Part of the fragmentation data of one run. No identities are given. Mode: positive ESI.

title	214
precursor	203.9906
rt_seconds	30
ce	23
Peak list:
81.9629 -> I=12
88.9784 -> I=15
202.0781 -> I=59
203.9906 -> I=100
END

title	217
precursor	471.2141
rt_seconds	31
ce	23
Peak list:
147.1180 -> I=15
202.0778 -> I=81
396.7327 -> I=14
471.2140 -> I=100
END

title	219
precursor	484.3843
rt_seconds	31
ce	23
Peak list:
87.9019 -> I=19
196.8487 -> I=21
202.0776 -> I=100
246.2186 -> I=22
END

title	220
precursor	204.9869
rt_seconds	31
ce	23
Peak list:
51.0160 -> I=8
101.0365 -> I=10
193.1501 -> I=9
202.0778 -> I=49
203.0830 -> I=9
204.9869 -> I=100
END

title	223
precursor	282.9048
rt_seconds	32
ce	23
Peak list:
87.8910 -> I=16
88.9783 -> I=16
202.0783 -> I=100
END

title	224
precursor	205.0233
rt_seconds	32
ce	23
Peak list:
88.9783 -> I=29
94.8921 -> I=7
97.0835 -> I=9
99.9256 -> I=7
202.0776 -> I=45
205.0236 -> I=100
END

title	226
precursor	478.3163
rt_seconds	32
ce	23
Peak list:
88.9782 -> I=21
136.1679 -> I=22
155.9125 -> I=18
164.0431 -> I=17
193.0130 -> I=20
202.0779 -> I=100
286.9036 -> I=16
298.8815 -> I=18
END

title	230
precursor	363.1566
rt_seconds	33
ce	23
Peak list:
51.0732 -> I=12
62.9123 -> I=13
70.9371 -> I=13
133.9989 -> I=13
202.0894 -> I=24
263.0184 -> I=15
306.2751 -> I=15
363.1577 -> I=100
END

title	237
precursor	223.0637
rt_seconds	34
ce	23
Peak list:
49.9646 -> I=22
57.9269 -> I=22
88.9782 -> I=26
91.9528 -> I=26
151.1280 -> I=26
223.0638 -> I=100
END

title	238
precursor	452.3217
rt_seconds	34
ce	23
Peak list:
133.0289 -> I=91
254.0446 -> I=85
291.7358 -> I=100
333.4138 -> I=82
380.3700 -> I=87
END

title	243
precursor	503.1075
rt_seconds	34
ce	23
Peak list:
88.9784 -> I=41
168.1484 -> I=35
202.0894 -> I=81
272.2276 -> I=31
281.0522 -> I=43
299.0623 -> I=100
359.2801 -> I=33
411.0136 -> I=36
415.0365 -> I=99
END

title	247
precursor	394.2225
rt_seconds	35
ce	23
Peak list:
51.3131 -> I=85
53.5108 -> I=84
56.2025 -> I=80
89.7838 -> I=81
240.5867 -> I=97
277.9547 -> I=83
359.7074 -> I=100
END

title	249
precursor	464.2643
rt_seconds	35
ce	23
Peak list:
130.1091 -> I=72
168.1214 -> I=74
177.0835 -> I=74
228.9710 -> I=100
370.2201 -> I=83
453.5537 -> I=70
END

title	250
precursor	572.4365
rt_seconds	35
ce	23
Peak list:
88.9781 -> I=90
449.8983 -> I=98
518.2283 -> I=100
557.4706 -> I=91
END

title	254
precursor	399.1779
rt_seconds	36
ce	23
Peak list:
60.9814 -> I=2
78.0446 -> I=2
121.9239 -> I=2
166.7952 -> I=2
216.7505 -> I=2
399.1777 -> I=100
END

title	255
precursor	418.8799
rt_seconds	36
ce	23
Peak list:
59.9464 -> I=97
81.0716 -> I=83
92.8828 -> I=99
113.1466 -> I=100
END

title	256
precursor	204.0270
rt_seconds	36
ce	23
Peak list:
67.9043 -> I=9
114.0434 -> I=8
168.0228 -> I=10
202.0894 -> I=15
204.0271 -> I=100
END

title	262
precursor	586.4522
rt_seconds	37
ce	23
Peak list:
107.4023 -> I=80
248.1182 -> I=92
274.0519 -> I=100
291.6417 -> I=99
385.9353 -> I=86
END

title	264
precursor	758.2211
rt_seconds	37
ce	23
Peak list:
96.0931 -> I=5
122.0614 -> I=6
126.9028 -> I=6
149.0452 -> I=21
167.0551 -> I=7
221.0848 -> I=26
225.0430 -> I=13
239.0948 -> I=14
281.0509 -> I=39
293.2201 -> I=5
295.1030 -> I=8
299.0617 -> I=100
341.0184 -> I=16
355.0695 -> I=47
359.0280 -> I=43
415.0365 -> I=43
429.0881 -> I=79
503.1070 -> I=66
657.4586 -> I=6
END

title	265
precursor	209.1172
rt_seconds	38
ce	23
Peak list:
135.0805 -> I=71
209.1173 -> I=100
END

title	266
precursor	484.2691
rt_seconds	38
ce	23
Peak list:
75.9611 -> I=33
78.0811 -> I=32
152.1133 -> I=28
225.7639 -> I=30
484.2751 -> I=100
END

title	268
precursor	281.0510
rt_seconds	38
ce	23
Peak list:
167.9618 -> I=24
232.1945 -> I=25
281.0505 -> I=100
END

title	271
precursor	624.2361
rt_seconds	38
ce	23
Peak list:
88.9782 -> I=100
106.9921 -> I=75
165.9296 -> I=78
208.1308 -> I=67
400.0808 -> I=72
END

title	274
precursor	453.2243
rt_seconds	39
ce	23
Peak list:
64.8862 -> I=20
88.9784 -> I=31
327.1582 -> I=21
351.0624 -> I=26
407.2138 -> I=23
442.2354 -> I=24
453.2246 -> I=100
END

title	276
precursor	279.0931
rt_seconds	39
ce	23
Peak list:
50.9808 -> I=4
80.9481 -> I=5
279.0930 -> I=100
END

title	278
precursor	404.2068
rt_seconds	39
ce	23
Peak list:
116.0560 -> I=73
172.8676 -> I=56
202.0893 -> I=100
211.9441 -> I=63
218.0605 -> I=57
228.9668 -> I=72
END

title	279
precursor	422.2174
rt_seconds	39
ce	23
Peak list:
89.9127 -> I=27
202.0895 -> I=63
228.9611 -> I=100
228.9764 -> I=48
END

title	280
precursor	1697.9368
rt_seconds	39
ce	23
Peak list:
217.3741 -> I=89
352.7859 -> I=94
635.6128 -> I=100
END

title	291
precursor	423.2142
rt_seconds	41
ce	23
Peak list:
53.0176 -> I=24
53.0603 -> I=29
96.9316 -> I=23
138.8552 -> I=25
228.9673 -> I=100
END

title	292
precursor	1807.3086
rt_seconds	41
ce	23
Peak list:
291.0907 -> I=100
321.3048 -> I=95
388.0638 -> I=97
487.9894 -> I=89
964.3092 -> I=97
1091.8907 -> I=93
1112.8071 -> I=94
END

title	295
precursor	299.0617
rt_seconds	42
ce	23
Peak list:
150.1498 -> I=60
180.0036 -> I=51
218.1525 -> I=75
225.1270 -> I=100
228.9634 -> I=67
END

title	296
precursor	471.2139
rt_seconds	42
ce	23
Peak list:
140.9941 -> I=12
358.0101 -> I=14
448.1111 -> I=11
471.2145 -> I=100
END

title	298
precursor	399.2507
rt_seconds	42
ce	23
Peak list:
160.0730 -> I=100
199.7626 -> I=78
208.1109 -> I=69
300.2335 -> I=87
376.9995 -> I=92
END

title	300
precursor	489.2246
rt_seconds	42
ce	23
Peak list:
122.8535 -> I=5
251.7328 -> I=6
355.6690 -> I=5
489.2260 -> I=100
END

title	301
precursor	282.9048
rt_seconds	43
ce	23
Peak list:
141.0089 -> I=92
174.9164 -> I=97
201.8302 -> I=100
END

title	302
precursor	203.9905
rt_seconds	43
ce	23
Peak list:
59.9082 -> I=15
75.0765 -> I=13
202.0894 -> I=25
203.9909 -> I=100
END

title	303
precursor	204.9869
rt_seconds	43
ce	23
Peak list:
88.9783 -> I=17
178.0317 -> I=11
195.0478 -> I=10
202.0895 -> I=19
204.9869 -> I=100
END

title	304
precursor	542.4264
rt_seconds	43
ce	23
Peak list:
62.9208 -> I=91
71.1057 -> I=72
89.0597 -> I=100
110.1456 -> I=76
113.0521 -> I=92
END

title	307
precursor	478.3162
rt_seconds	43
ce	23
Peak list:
65.0211 -> I=48
100.0139 -> I=54
202.0895 -> I=100
257.0592 -> I=56
286.0481 -> I=50
288.3056 -> I=54
334.8022 -> I=59
337.8135 -> I=55
378.0766 -> I=57
END

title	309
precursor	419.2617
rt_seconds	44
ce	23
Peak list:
51.0041 -> I=66
92.0445 -> I=74
228.9676 -> I=100
234.9489 -> I=69
END

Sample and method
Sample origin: Homo sapiens
Mass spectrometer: Thermo Orbitrap Exploris 240
Preparation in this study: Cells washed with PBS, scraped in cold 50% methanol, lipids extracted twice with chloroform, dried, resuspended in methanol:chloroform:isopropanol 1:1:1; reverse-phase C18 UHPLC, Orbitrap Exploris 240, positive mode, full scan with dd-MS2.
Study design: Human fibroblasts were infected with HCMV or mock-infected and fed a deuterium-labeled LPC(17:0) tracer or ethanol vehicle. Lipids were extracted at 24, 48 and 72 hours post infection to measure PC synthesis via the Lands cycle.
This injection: time: 72 hours post infection; treatment: mock infection; strain: HFF-hTERT fibroblasts; material: cultured fibroblast cells
Data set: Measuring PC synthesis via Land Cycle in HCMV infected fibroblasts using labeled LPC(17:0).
